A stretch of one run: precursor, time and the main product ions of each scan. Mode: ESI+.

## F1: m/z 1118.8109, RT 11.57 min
133.0864 5.9
165.0918 2.4
166.0912 2.7
177.1129 4.4
195.1206 4.7
245.2260 7.1
263.2383 7.1
264.2408 3.2
307.2083 3.9
307.2632 100.0
308.2661 30.7
309.2764 8.0
457.3527 6.0
877.4974 5.6
1095.6921 2.9
1114.7744 2.7
1115.2869 2.4
1118.8085 2.9

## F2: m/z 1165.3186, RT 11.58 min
89.0605 3.0
133.0873 4.6
144.0801 3.2
165.0907 2.9
177.1124 6.0
200.2401 3.5
245.2279 3.2
263.2404 9.1
307.2639 100.0
308.2660 24.3
309.2773 4.8
457.3563 5.1
833.4648 2.5
965.5503 6.1
1162.8307 3.7
1163.3190 3.9
1163.8080 3.2
1165.3149 97.9

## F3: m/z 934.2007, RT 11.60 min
89.0605 6.5
95.0867 4.0
133.0864 11.9
137.1331 4.0
245.2263 9.2
263.2343 9.7
264.2414 5.1
306.2176 4.1
307.2648 100.0
308.2689 17.2
309.2756 6.5
311.2961 5.5
875.5659 5.4
919.5994 8.5
920.5948 6.9
930.1569 5.1
930.6552 8.7
931.1531 4.1

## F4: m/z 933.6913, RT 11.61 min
109.1017 5.6
133.0875 9.7
161.1331 4.9
177.1128 8.0
195.1172 5.7
245.2269 11.9
263.2405 21.5
307.2642 100.0
308.2683 25.5
309.2762 8.7
311.2932 4.9
875.5739 8.1
919.5975 12.8
920.6010 7.3
929.6500 6.1
930.1515 13.0
930.6553 10.6
931.1755 7.0

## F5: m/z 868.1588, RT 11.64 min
95.0857 6.8
133.0853 10.7
135.1183 6.5
149.1358 6.5
165.0920 22.6
245.2272 19.3
263.2378 21.2
307.2644 100.0
308.2674 25.9
309.2792 8.2
419.4267 6.3
436.4513 18.7
437.4580 7.1
438.4560 6.2
569.4036 13.4
569.9123 7.7
831.5474 18.0
832.5530 7.9

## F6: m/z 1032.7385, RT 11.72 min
89.0599 3.5
133.0844 8.6
177.1127 9.7
245.2272 5.9
263.2405 16.4
307.2646 96.9
308.2661 17.6
309.2773 4.7
701.3979 4.1
702.3972 4.8
875.5784 6.3
876.5870 4.6
963.6195 4.7
964.6422 3.5
1029.6934 3.8
1030.2479 4.9
1030.3796 4.1
1032.7373 100.0

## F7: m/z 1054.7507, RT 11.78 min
123.1167 3.4
133.0850 8.1
165.1260 3.0
177.1140 4.3
189.1638 4.7
245.2289 7.0
263.2357 7.6
289.2574 3.0
307.2643 100.0
308.2651 16.1
309.2746 4.1
745.4144 6.8
919.6028 3.1
963.6233 5.6
1051.6755 4.1
1052.7793 4.2
1053.2417 3.6
1054.7496 97.1

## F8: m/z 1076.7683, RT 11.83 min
133.0889 6.2
177.1136 4.0
245.2289 4.9
263.2404 10.1
264.2435 3.4
307.2627 98.3
308.2655 23.4
309.2770 5.3
457.3484 4.5
545.4056 3.8
548.3605 4.9
701.3947 3.6
789.4501 5.0
790.4494 3.7
833.4844 4.4
1007.6293 4.7
1007.6699 4.5
1076.7693 100.0

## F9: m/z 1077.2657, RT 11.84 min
133.0881 4.0
165.0892 3.8
166.0912 5.2
195.1221 3.2
245.2253 5.7
263.2374 8.1
264.2374 3.1
307.2642 100.0
308.2681 16.4
545.4152 3.4
548.3618 2.7
745.4128 2.9
789.4510 3.8
1007.6484 6.3
1008.6589 3.3
1074.7307 3.4
1075.7623 6.2
1077.2692 95.3

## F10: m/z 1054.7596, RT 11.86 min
109.1012 3.5
133.0891 5.5
165.0907 5.0
177.1148 3.2
245.2251 5.3
246.2274 4.6
263.2390 10.3
307.2642 81.6
308.2685 19.8
701.3873 3.6
745.4176 6.2
963.6245 8.7
1052.6788 3.5
1052.7273 5.4
1052.7887 3.8
1053.2406 5.8
1054.7494 100.0

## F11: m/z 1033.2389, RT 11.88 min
133.0853 9.4
263.2379 9.9
307.2637 75.0
308.2687 12.0
657.3679 3.4
701.3926 7.2
875.5707 3.9
1007.6521 3.1
1031.7122 5.1
1033.2384 100.0

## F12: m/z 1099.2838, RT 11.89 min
89.0620 2.5
133.0838 3.1
195.1245 2.4
245.2230 3.7
263.2352 5.2
307.2643 52.2
308.2704 12.1
309.2749 2.4
457.3558 4.4
833.4690 4.2
1095.7115 4.5
1096.3002 2.9
1096.7119 2.4
1096.7877 2.7
1097.2751 3.4
1097.7153 2.9
1097.7692 3.5
1099.2786 100.0

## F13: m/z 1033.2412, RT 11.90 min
239.1466 4.0
245.2290 9.1
263.2362 5.2
307.2252 4.3
307.2645 63.9
308.2663 18.1
701.3966 7.7
919.5878 7.8
920.5873 3.7
1031.2190 5.9
1031.7246 6.4
1033.2383 100.0

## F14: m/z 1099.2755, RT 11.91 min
89.0638 2.7
133.0855 3.0
166.0962 2.3
177.1097 2.2
245.2270 2.6
246.2275 2.1
263.2414 4.2
307.2072 2.3
307.2640 71.8
308.2700 16.6
309.2673 3.5
833.4722 4.2
877.5035 2.2
1095.7119 6.9
1096.7100 4.6
1096.7550 4.1
1097.7518 7.5
1099.2821 100.0

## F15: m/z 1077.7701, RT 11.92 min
133.0865 6.7
144.0732 3.5
149.1360 4.8
245.2198 4.3
263.2375 10.2
264.2361 5.9
307.2642 95.8
308.2675 27.3
309.2744 5.0
457.3539 5.0
501.3957 3.4
789.4633 6.2
1007.6586 3.4
1051.6858 4.3
1075.2773 3.7
1075.7437 4.5
1076.2679 5.1
1077.7656 100.0

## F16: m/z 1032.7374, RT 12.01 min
133.0869 4.1
263.2360 6.5
307.2633 95.6
308.2667 18.2
657.3683 4.8
701.3784 5.3
919.5969 5.0
1030.7106 6.2
1032.7389 100.0

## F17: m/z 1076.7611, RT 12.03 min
133.0872 5.7
151.1493 4.3
195.1204 4.6
245.2281 4.0
263.2388 5.4
307.2637 100.0
308.2662 15.7
309.2805 4.2
457.3504 4.8
789.4359 4.6
790.4656 3.3
1051.6714 6.8
1052.6754 3.3
1074.7426 4.4
1075.2479 5.2
1076.7626 83.1

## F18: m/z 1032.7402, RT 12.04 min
177.1126 4.3
263.2384 11.0
307.2629 68.1
308.2691 11.7
701.3860 4.8
919.6126 5.7
920.6080 5.4
1007.6532 4.2
1008.6550 4.3
1030.7008 4.6
1032.7388 100.0

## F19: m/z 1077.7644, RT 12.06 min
95.0868 5.1
133.0861 4.8
263.2344 5.5
307.2635 76.9
308.2682 16.9
309.2707 3.7
745.4240 3.3
789.4357 3.4
1051.6812 5.9
1052.6788 3.2
1074.7277 5.2
1075.2975 3.7
1075.7528 5.0
1076.2487 4.3
1077.7700 100.0

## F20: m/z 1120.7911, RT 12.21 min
133.0869 7.8
144.0775 6.0
166.0892 5.1
245.2287 4.6
263.2358 13.1
307.2646 74.0
308.2670 19.9
309.2766 5.1
921.5421 7.0
1120.7939 100.0

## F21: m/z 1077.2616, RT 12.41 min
245.2268 5.7
263.2415 6.6
307.2645 57.4
308.2661 12.4
309.2809 5.3
413.3321 5.1
1077.2681 100.0

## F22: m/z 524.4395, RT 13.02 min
88.0756 7.3
165.0913 100.0
166.0953 16.9
191.1392 85.8
192.1421 9.4
205.1248 5.2

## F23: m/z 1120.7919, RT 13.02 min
133.0863 8.2
165.0891 2.9
166.0919 3.1
177.1131 5.6
188.1007 3.9
245.2240 8.1
263.2354 22.9
264.2401 5.1
307.2642 71.5
308.2659 15.6
309.2799 4.2
369.3016 7.3
636.3992 8.0
636.9067 5.7
637.4229 3.1
965.5443 6.7
966.5585 4.6
1120.7910 100.0

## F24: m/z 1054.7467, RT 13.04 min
133.0856 5.5
177.1136 3.8
188.1013 3.0
189.1659 2.5
245.2281 7.9
263.2398 10.7
307.2636 80.5
308.2659 21.3
309.2771 7.4
413.3271 3.9
548.3529 2.7
701.3918 2.5
789.4415 11.0
790.4442 3.7
833.4657 3.5
1054.7538 100.0

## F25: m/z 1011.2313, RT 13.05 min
109.1001 3.0
133.0869 4.9
165.0912 5.9
177.1128 2.9
245.2262 7.3
263.2396 10.8
264.2434 3.8
307.2643 62.8
308.2670 14.4
309.2776 4.1
504.3186 3.1
701.4009 10.8
702.4178 3.5
745.4208 6.4
1007.6501 4.2
1008.6539 4.4
1009.7190 4.7
1011.2264 100.0

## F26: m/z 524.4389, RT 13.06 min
148.0968 4.2
165.0920 86.6
166.0946 10.7
191.1396 100.0
192.1415 10.6
205.1231 3.2

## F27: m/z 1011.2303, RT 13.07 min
133.0861 5.5
165.0911 6.8
191.1395 4.9
245.2273 6.2
263.2385 10.2
307.2637 74.3
308.2669 16.9
309.2738 6.0
413.3277 2.2
504.8304 2.5
525.2902 2.0
701.3971 10.7
702.3982 2.6
745.4200 4.5
1007.6592 5.4
1008.6699 4.9
1009.7153 8.6
1011.2280 100.0

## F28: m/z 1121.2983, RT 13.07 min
133.0870 4.4
165.0935 2.1
166.0918 2.3
177.1135 2.4
210.1181 2.5
245.2265 7.9
246.2284 1.7
263.2375 16.7
264.2415 2.7
307.2642 63.7
308.2662 13.1
309.2702 3.4
369.3024 3.3
636.4114 5.2
636.9048 2.9
965.5531 7.7
966.5503 2.1
1121.2935 100.0

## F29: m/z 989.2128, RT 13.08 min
133.0856 9.5
165.0903 3.1
177.1133 3.7
245.2264 7.6
263.2364 11.3
307.2635 80.8
308.2662 18.7
309.2759 4.5
657.3691 7.8
701.3901 6.2
919.5960 5.2
963.6218 4.3
985.3248 3.4
985.6606 9.1
985.9945 5.2
986.3318 3.5
987.7043 7.9
989.2137 100.0

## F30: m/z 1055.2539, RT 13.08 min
123.1174 2.3
133.0873 8.5
165.0932 4.2
239.1500 3.0
245.2267 7.5
263.2382 14.0
264.2415 2.9
283.2638 3.6
307.2635 91.7
308.2671 20.9
309.2703 5.0
311.2957 4.7
351.2903 2.5
413.3257 3.6
789.4447 8.4
790.4523 2.5
1053.7478 5.4
1055.2542 100.0

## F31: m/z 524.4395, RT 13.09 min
88.0769 5.6
137.0968 2.2
148.0961 3.7
165.0912 99.2
166.0951 12.3
191.1393 100.0
192.1435 11.3
205.1227 4.2

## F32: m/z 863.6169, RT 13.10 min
89.0610 5.0
133.0863 10.6
165.0909 7.3
177.1121 6.1
245.2271 6.3
263.2370 9.4
307.2632 85.8
308.2676 20.3
309.2776 5.2
436.4522 5.1
581.3579 10.6
581.8598 5.1
721.4808 5.4
833.4715 19.5
834.4737 7.1
861.5829 5.1
861.9219 6.9
863.6140 100.0

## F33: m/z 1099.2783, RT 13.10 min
133.0867 10.6
177.1125 6.3
188.1020 2.9
195.1234 2.9
245.2270 10.1
263.2369 17.9
264.2410 3.3
307.2638 90.0
308.2672 19.8
309.2755 7.8
325.2733 2.6
369.3010 4.7
614.3943 4.7
614.8978 3.8
921.5244 7.1
922.5250 4.1
1097.7361 2.6
1099.2780 100.0

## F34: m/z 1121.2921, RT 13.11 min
89.0606 2.7
133.0861 9.9
166.0905 2.5
177.1121 4.6
195.1226 2.5
245.2269 8.6
263.2370 17.1
264.2404 3.6
307.2635 85.1
308.2671 17.1
309.2760 5.5
369.3012 4.7
636.4073 6.0
636.9103 4.4
877.4990 2.2
965.5510 9.9
966.5502 3.6
1121.2906 100.0

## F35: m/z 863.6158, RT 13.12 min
89.0610 7.5
133.0863 12.4
165.0912 8.1
166.0906 5.1
177.1131 5.9
245.2282 6.3
263.2368 11.7
307.2632 87.6
308.2665 20.6
309.2761 6.2
581.3579 10.4
581.8597 7.3
721.4805 5.7
833.4726 20.7
834.4725 7.8
861.5822 18.4
861.9184 27.1
863.6138 100.0

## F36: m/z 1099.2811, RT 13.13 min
89.0607 5.9
133.0865 11.7
177.1120 8.0
239.1473 3.1
245.2256 10.0
263.2367 18.1
264.2406 5.5
307.2633 97.6
308.2659 21.5
309.2760 6.2
369.3008 3.7
614.3940 4.4
614.8980 3.9
921.5251 8.8
922.5319 4.1
1097.3737 2.9
1097.7229 9.6
1099.2776 100.0

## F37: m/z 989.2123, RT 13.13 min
133.0858 12.1
177.1126 6.0
245.2255 7.8
263.2370 15.7
307.2635 100.0
308.2669 21.7
309.2750 6.2
657.3647 9.3
701.3923 6.4
970.6497 6.7
984.9891 7.3
985.3275 32.2
985.6586 53.0
985.9930 34.4
986.3259 17.9
986.6603 10.1
987.6604 6.3
989.2121 84.9

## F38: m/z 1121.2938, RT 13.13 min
89.0603 3.8
133.0867 11.4
166.0909 3.5
177.1116 5.0
245.2261 11.0
263.2377 23.0
264.2428 4.3
307.2634 100.0
308.2673 19.8
309.2753 7.9
351.2894 3.4
636.4100 5.8
965.5461 9.0
966.5467 5.2
1117.7365 5.0
1118.0750 3.4
1118.7495 3.5
1121.2920 89.4

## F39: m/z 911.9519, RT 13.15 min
89.0615 8.2
133.0866 22.0
144.0773 4.9
177.1120 10.2
195.1230 5.6
245.2270 12.0
263.2375 14.5
307.2637 100.0
308.2678 24.5
309.2758 8.0
525.2903 4.7
569.3130 6.1
613.3425 4.7
773.4327 5.9
773.9308 5.2
795.4484 4.2
821.6191 4.2
911.9483 58.4

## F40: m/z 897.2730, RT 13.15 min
89.0607 8.6
133.0867 20.5
149.1340 3.6
177.1127 9.4
245.2278 10.1
263.2365 14.3
264.2406 3.7
307.2634 100.0
308.2665 21.4
309.2755 6.8
481.2661 4.5
525.2882 3.8
569.3149 5.3
751.4175 4.4
751.9225 4.7
821.6118 3.9
895.5847 3.5
897.2723 27.1

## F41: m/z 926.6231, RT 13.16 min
89.0609 8.1
133.0866 24.0
144.0783 3.8
166.0909 3.7
177.1122 13.6
195.1223 5.2
239.1488 3.7
245.2259 8.0
263.2377 13.1
283.1742 3.1
307.2637 100.0
308.2663 23.3
309.2759 8.2
481.2632 4.9
525.2877 4.1
569.3139 3.6
613.3369 4.1
926.6225 18.5

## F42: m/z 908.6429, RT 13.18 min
89.0611 12.8
133.0861 28.5
137.1339 2.7
163.1474 3.4
177.1131 15.2
195.1231 3.0
221.1388 3.6
239.1496 5.8
245.2267 11.2
263.2361 17.7
283.1732 3.4
307.2632 100.0
308.2675 24.0
309.2764 6.9
327.1993 2.8
525.2896 3.6
569.3130 3.1
613.3425 4.1

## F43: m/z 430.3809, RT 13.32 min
136.0883 4.6
137.0958 4.5
164.0830 21.0
165.0916 100.0
166.0943 11.2
167.0973 2.5
177.0917 2.8
205.1226 10.7
430.3805 25.8

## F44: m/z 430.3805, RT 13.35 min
136.0907 5.7
137.0979 6.4
164.0836 25.1
165.0909 100.0
166.0949 15.3
177.0910 2.8
205.1207 5.6
206.1253 2.4
430.3797 25.2

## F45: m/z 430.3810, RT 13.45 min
121.0658 2.3
136.0880 3.9
137.0973 2.5
164.0835 22.3
165.0908 100.0
166.0943 9.8
205.1191 3.6
307.2622 2.0
430.3838 16.9

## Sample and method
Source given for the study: food metagenome
Acquired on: maXis
Method: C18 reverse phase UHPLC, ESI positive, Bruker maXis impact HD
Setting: liquid
Food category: beverage_nonalcoholic
Extract: ethanol-water (9:1)
Material: beverage
Dataset: GFOP - Food - Beverage - Data set 1
Tags: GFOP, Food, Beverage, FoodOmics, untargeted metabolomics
